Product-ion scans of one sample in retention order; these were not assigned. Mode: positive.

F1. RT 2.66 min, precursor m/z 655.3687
large: [582.2451,638.3074]
medium: [525.1805,526.1834,581.2429,637.3063,639.3650,639.9578]
small: [337.0244,393.0873]

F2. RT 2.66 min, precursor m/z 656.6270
large: [583.2500,639.3109]
medium: [526.1840,527.1871,582.2465,637.3055,638.3082]
small: [581.2424]

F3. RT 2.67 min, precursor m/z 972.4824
large: [637.3047,654.3316,972.4850]
medium: [581.2436,638.3130,655.3372]

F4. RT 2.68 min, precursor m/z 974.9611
large: [637.3066,659.2886]
medium: [581.2423,638.3104,639.3124,654.3326,974.9642]
small: [660.2921]

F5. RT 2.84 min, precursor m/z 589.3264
large: [59.0619,531.2736,589.3271]
medium: [576.3310]
small: [119.0848,263.1277,397.2009,411.1826,576.3979]

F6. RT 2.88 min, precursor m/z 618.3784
large: [88.1123,538.3860,618.3734]
medium: [184.0727,520.3737,531.2745,559.1683]
small: [119.0853]

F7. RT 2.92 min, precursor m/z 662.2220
large: [560.3695,662.2228]
medium: [344.3068,501.2953,552.2538,617.1790]
small: [442.2868]

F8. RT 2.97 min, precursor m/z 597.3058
large: [510.3913,597.3077]
medium: [59.0624,455.1353]
small: [184.0731,537.2830,562.4894]

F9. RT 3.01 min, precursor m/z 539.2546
large: [159.0794,184.0728,521.3786,539.2554]
medium: [104.1068,175.0156,185.0756,231.0768,265.2531,339.2897,356.3243,357.3022,483.1944]
small: [131.0843,247.2413,253.1237,374.3267,537.6733]

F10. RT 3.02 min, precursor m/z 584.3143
large: [539.2559,539.3898,584.3120]
medium: [159.0797,175.0144,184.0735,231.0782,483.1952,521.3811]

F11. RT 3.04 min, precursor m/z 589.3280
large: [59.0622,531.2736,576.3327,589.3260]
medium: [119.0858,263.1278,397.1995,411.1816,553.2535]

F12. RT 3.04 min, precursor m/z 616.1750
large: [589.3262,616.1768]
medium: [531.2734,557.1631,576.3264]
small: [263.1270,397.2012,411.1833,498.1457,553.2549]

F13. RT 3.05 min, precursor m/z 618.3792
large: [88.1128,616.1758,618.3765]
medium: [531.2726,557.1600,589.3276]
small: [88.0764]

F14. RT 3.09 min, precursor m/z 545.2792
large: [435.1689,531.2718]
medium: [183.0408,229.0018,263.1258,397.1991,411.1805,545.2776]
small: [119.0854]

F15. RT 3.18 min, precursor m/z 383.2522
large: [341.2361,359.2465,369.2878,383.2545]
medium: [323.2244,367.2815]

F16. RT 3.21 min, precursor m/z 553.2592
large: [184.0727,553.2555]
medium: [185.0753,534.3900,535.3932,546.3511]
small: [419.1823,487.2858,496.3416]

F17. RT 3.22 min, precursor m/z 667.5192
large: [616.1759,667.5178]
medium: [327.2202,341.2354,557.1635,602.3567,607.4996,616.3494]
small: [345.2316,359.2477]

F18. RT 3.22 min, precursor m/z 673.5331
large: [329.2422,616.1760,667.5170,673.5331]
medium: [327.2218,341.2351,345.2308,359.2459,367.2811,557.1628,602.3548,607.5001]
small: [631.5046]

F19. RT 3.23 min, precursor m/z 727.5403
large: [667.5178,719.5596]
medium: [327.2206,383.2489,443.2664,607.4932,727.5400]
small: [341.2359,345.2313]

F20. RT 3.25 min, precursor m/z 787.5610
large: [443.2680,727.5380,787.5582]
medium: [327.2202,345.2307,383.2466,401.2557,653.5007,667.5178]
small: [184.0726,461.2789,635.4933]

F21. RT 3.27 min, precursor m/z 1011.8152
large: [667.5170,1011.8109]
medium: [727.5403]
small: [787.5589]

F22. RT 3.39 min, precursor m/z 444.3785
large: [59.0619,149.0224,391.2853,436.3432,444.3796]
medium: [167.0331,279.1583]
small: [203.1270,427.2961]

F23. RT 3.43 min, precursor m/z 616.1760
large: [578.4175,616.1760]
medium: [557.1622]
small: [184.0726,498.1515,560.4061]

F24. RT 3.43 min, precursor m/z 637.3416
large: [581.2765,616.1741]
medium: [353.1879,393.0858,525.2123,557.1630]
small: [165.0298,297.1233]

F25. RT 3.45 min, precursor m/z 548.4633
large: [284.2943,531.2764]
medium: [119.0846,251.1992,263.1274,279.2324,397.2029,531.4406,548.4650]
small: [133.0628]

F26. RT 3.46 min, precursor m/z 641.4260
large: [219.1736,531.2744,641.4300]
medium: [284.2957,531.4413,548.3602,548.3934,548.4697]
small: [279.2318]

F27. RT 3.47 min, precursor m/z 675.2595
large: [637.3080]
medium: [581.2643,654.3321,675.2622]

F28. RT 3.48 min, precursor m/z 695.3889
large: [637.3427,682.3648]
medium: [59.0619,581.2788]
small: [580.5401]

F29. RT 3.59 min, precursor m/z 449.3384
large: [59.0621,149.0224,391.2846,413.2652,436.3414,449.3348]
medium: [167.0341,279.1604]
small: [301.1388]

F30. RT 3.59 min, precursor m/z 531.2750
large: [119.0850,391.2799,413.2630,436.3391,449.3399,531.2726]
medium: [133.0639,235.1509,307.1169,397.1989]
small: [449.3691]

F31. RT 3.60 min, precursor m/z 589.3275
large: [59.0624,531.2719,576.3326,589.3258]
medium: [397.1985,411.1770]

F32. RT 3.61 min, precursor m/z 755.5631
large: [462.2662,480.2773,498.2874,738.5325,755.5583]
medium: [126.0212,337.2525,355.2621]

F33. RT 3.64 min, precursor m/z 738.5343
large: [480.2792,702.5147]
medium: [177.0907,462.2658,498.2876,738.5338]

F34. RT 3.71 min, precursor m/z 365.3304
large: [298.3089]
medium: [327.0716,343.1739,347.3120]

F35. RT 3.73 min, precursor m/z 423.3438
large: [149.0228,423.3435]
medium: [391.2819]
small: [167.0330]

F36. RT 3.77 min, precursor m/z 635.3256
large: [401.3391,635.3265]
medium: [383.3295,467.1404,523.2015,579.2614]
small: [219.1730,279.1142,365.3214,618.1863]

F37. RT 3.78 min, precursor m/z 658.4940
large: [177.0900,635.3242,658.4875]
medium: [459.2592,523.1959,579.2664,617.1805,652.3494]
small: [133.0642,467.1306,652.1403]

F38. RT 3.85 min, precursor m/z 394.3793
large: [59.0619,149.0218,150.0244,358.3089]
medium: [151.0266,152.0309,169.0371,195.1232,281.1635,394.3813]
small: [167.0316,341.0946,349.3242,358.3366,377.3149]

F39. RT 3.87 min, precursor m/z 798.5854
large: [391.2835,538.4236]
medium: [149.0226,167.0329,279.1584,798.5746]
small: [261.1483]

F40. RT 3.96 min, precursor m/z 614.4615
large: [177.0903,559.4702,614.4619]
medium: [279.2328,415.2319,576.4989]
small: [133.0651,541.4601,555.1774,569.3798,576.3299,576.4095,576.5338]

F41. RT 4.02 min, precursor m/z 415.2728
large: [398.3404,415.2717]
medium: [312.3262,380.3299]
small: [397.3033]

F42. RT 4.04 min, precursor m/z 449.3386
large: [59.0619,391.2831,436.3406,449.3355]
medium: [149.0226,279.1581]

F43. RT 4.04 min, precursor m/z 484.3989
large: [436.3390,449.3378,484.3973]
medium: [391.2868,449.2807,449.3612]
small: [101.0618,218.0742,436.3671,443.3477,455.3568,467.3553]

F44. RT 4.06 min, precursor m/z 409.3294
large: [149.0224,150.0260,392.2874,409.3302]
medium: [167.0331,168.0367,280.1632]
small: [279.1588]

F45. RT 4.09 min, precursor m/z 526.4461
large: [88.1116,351.3250,415.2701,439.3420,456.3728,526.4418]
medium: [315.3061,317.3195,327.2018,333.3104,355.2429,361.3118,395.3542,414.2711,421.3319,421.3643,456.3116,509.3969]
small: [133.0860,184.0724,185.0788,186.0726,335.3386,379.3311,430.3936,456.4043]

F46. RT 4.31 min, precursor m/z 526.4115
large: [177.0905,327.1811,526.4106]
medium: [133.0638]

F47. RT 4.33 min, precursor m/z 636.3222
large: [606.4474,619.2934]
medium: [184.0729,588.4368,589.2845,636.3197]

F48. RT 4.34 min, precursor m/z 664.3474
large: [619.2943,664.3510]
medium: [589.2832,606.4512,636.3239]

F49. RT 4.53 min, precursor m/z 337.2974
large: [303.3066,321.3143]
medium: [149.1304,321.1766]
small: [163.1520]

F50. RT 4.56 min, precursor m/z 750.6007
large: [360.3233,413.2661]
medium: [750.5981]

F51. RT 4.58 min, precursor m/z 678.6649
large: [338.3415,339.3450,340.3484,341.3524]
medium: [304.3084,322.3190,323.3214,341.0934]
small: [305.3120,321.3159]

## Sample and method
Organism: Mus musculus
Time: 10 months
Material: plasma
Treatment: maternal Western high-fat diet, no BPA
Title: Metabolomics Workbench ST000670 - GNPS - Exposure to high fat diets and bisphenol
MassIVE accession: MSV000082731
